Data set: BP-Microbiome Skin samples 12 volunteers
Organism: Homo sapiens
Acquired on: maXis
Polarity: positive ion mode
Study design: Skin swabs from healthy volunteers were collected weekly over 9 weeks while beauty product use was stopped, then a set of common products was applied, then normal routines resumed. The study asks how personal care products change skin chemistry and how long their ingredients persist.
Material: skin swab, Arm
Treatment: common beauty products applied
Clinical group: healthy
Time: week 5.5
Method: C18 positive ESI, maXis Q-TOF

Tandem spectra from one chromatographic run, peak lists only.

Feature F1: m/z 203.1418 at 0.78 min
(86.0996, 70) (132.0995, 34) (134.9571, 56) (141.0378, 54) (141.9577, 48) (143.9543, 53) (163.0022, 63) (174.9783, 44) (181.9572, 29) (184.0009, 55) (184.9811, 58) (185.1271, 64) (185.9774, 62) (203.1415, 100)

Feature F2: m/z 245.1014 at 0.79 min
(95.0631, 30) (173.1293, 6) (183.0126, 22) (212.0532, 32) (212.0909, 28) (228.9140, 17) (245.1001, 100)

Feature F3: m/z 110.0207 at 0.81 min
(87.0022, 69) (88.0119, 20) (88.0250, 82) (94.0174, 91) (96.0074, 68) (97.0328, 62) (99.0105, 100) (104.0826, 7)

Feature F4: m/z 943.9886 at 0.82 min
(245.0983, 17) (329.1338, 18) (381.1078, 21) (417.8187, 9) (450.7142, 16) (461.6558, 16) (468.9242, 12) (494.9408, 14) (495.0558, 8) (496.9330, 27) (663.8325, 5) (706.2062, 13) (720.7609, 16) (725.1974, 7) (745.8461, 30) (750.9637, 9) (762.6945, 13) (775.9387, 12) (798.9269, 19) (804.8829, 23) (813.9661, 13) (846.7658, 16) (850.9592, 20) (867.8655, 23) (869.8813, 23) (923.0035, 14) (927.5751, 13) (943.9915, 100)

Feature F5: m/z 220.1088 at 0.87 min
(90.9775, 43) (95.0592, 29) (106.0181, 45) (154.1313, 18) (158.9890, 27) (163.0020, 13) (176.1169, 92) (177.1199, 26) (203.0720, 25) (220.1093, 100)

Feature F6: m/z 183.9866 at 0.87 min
(97.9695, 33) (99.9465, 25) (123.0432, 38) (125.0958, 40) (125.9622, 28) (131.9764, 42) (141.9603, 77) (143.9613, 41) (145.9382, 28) (148.9742, 46) (156.1418, 22) (159.9699, 100) (160.9678, 47) (161.9707, 37) (164.9213, 27) (177.9809, 25)

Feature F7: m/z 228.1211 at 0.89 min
(105.0358, 48) (111.0818, 46) (116.0729, 38) (136.0422, 57) (149.0616, 44) (157.9879, 30) (159.1143, 28) (169.0894, 64) (172.0818, 40) (183.0043, 36) (213.1080, 34) (228.1194, 100)

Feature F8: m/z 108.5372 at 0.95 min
(97.5120, 33) (98.1560, 15) (98.1796, 14) (98.5116, 100)

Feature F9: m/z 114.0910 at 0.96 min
(96.0755, 16) (114.0911, 100)

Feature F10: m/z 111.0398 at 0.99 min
(87.0039, 31) (88.0230, 100) (96.0131, 93)

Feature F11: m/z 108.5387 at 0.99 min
(96.0092, 58) (98.0181, 48) (98.5120, 100)

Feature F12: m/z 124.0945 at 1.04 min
(96.0813, 81) (100.0280, 100) (105.0032, 59) (106.9391, 58) (109.0400, 58)

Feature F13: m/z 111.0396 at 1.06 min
(79.0205, 65) (87.8831, 18) (97.0287, 21) (99.0106, 89) (111.0427, 100)

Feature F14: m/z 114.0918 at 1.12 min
(81.0139, 43) (114.0908, 100)

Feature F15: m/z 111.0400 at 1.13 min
(74.9722, 67) (88.0229, 100) (96.0054, 90) (96.9681, 60) (97.0307, 78) (99.0107, 65) (99.0423, 25) (100.0320, 12) (111.0377, 79)

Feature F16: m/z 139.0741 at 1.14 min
(84.9578, 76) (102.9689, 76) (109.0317, 24) (111.1236, 70) (116.9698, 85) (120.9811, 100)

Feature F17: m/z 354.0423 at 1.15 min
(192.9407, 35) (267.0429, 31) (270.9555, 38) (305.6910, 5) (311.0432, 100) (314.9252, 40) (329.0324, 30) (331.2068, 35) (336.1782, 24)

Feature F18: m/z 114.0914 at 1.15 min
(83.0393, 40) (104.8810, 69) (114.0936, 100)

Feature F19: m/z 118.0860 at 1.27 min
(100.9987, 15) (118.0856, 100)

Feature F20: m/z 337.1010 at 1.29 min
(133.0929, 73) (235.0543, 65) (292.9936, 85) (295.0422, 100)

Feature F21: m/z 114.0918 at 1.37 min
(97.0658, 32) (114.0906, 100)

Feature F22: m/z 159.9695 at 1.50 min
(90.9755, 78) (97.9670, 77) (101.0605, 65) (113.9665, 54) (120.9790, 95) (131.9737, 97) (141.0896, 92) (142.9564, 100)

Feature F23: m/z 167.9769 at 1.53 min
(84.9615, 51) (89.0631, 47) (131.1483, 48) (131.9281, 57) (143.9613, 44) (145.9550, 56) (147.0354, 32) (148.0181, 34) (151.0929, 79) (167.9758, 100)

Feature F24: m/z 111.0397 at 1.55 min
(74.9791, 74) (87.0039, 20) (87.9261, 28) (96.0132, 84) (99.0106, 100) (99.9127, 34)

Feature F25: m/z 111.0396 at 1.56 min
(87.0020, 32) (88.0238, 61) (93.0694, 35) (97.0267, 100) (98.8722, 14) (99.0106, 82)

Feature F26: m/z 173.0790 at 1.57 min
(102.9679, 20) (114.0935, 100) (115.0343, 28) (131.9713, 32) (139.0778, 33) (144.0184, 32)

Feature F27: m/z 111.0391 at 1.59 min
(87.0039, 31) (89.8584, 25) (90.5281, 58) (98.5108, 100) (98.6825, 12) (99.0137, 37) (99.4343, 19) (99.5295, 25) (100.2527, 12) (107.5180, 29)

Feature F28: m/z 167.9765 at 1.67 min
(96.0872, 39) (107.9530, 47) (109.1023, 34) (121.9760, 52) (132.9552, 23) (139.0732, 31) (140.8489, 66) (141.0565, 39) (151.0970, 61) (167.9770, 100)

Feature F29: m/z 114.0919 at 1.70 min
(86.5317, 7) (114.0917, 100)

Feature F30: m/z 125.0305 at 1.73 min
(101.9499, 50) (106.9886, 100)

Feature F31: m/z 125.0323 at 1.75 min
(101.5247, 100) (107.0687, 62)

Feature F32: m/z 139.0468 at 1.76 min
(84.9611, 100) (98.9553, 38) (102.9499, 60) (102.9716, 64) (116.9613, 21) (121.0272, 44)

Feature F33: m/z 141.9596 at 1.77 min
(101.0706, 48) (106.9494, 53) (111.0399, 100) (114.0897, 60) (116.8624, 83) (128.0344, 61)

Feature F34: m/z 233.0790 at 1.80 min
(95.0513, 30) (135.1232, 46) (142.1281, 32) (145.1108, 32) (148.9846, 24) (155.1026, 24) (181.0865, 26) (186.1724, 24) (191.9672, 14) (197.1161, 28) (216.1193, 20) (217.1404, 22) (233.0752, 100)

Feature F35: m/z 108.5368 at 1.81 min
(81.9344, 8) (93.2056, 35) (96.0092, 40) (98.5147, 100)

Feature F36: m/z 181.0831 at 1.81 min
(109.1023, 39) (112.9522, 28) (113.9635, 34) (122.0572, 36) (137.0806, 8) (140.0643, 33) (143.9994, 37) (145.0988, 23) (148.9773, 41) (153.9510, 48) (156.1417, 28) (159.9674, 100) (161.9731, 28) (163.0984, 23) (165.1000, 34) (177.9834, 72)

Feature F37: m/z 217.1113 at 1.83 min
(83.0194, 34) (97.1051, 67) (165.0846, 32) (176.9796, 29) (217.1095, 100)

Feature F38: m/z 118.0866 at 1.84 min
(101.0605, 25) (118.0858, 100)

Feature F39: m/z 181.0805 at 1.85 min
(96.9739, 40) (102.9740, 30) (123.0805, 44) (124.0550, 45) (125.9465, 36) (135.0423, 50) (136.0700, 31) (140.9790, 37) (141.9622, 75) (144.9120, 44) (149.9884, 32) (156.1441, 68) (157.9728, 44) (159.9703, 100) (163.9652, 24) (164.1358, 26) (164.8089, 15) (177.9807, 47) (181.0840, 40)

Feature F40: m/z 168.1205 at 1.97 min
(89.0368, 52) (89.0574, 40) (107.0707, 38) (132.0034, 38) (135.0424, 46) (144.9600, 82) (150.0201, 41) (151.0967, 100)
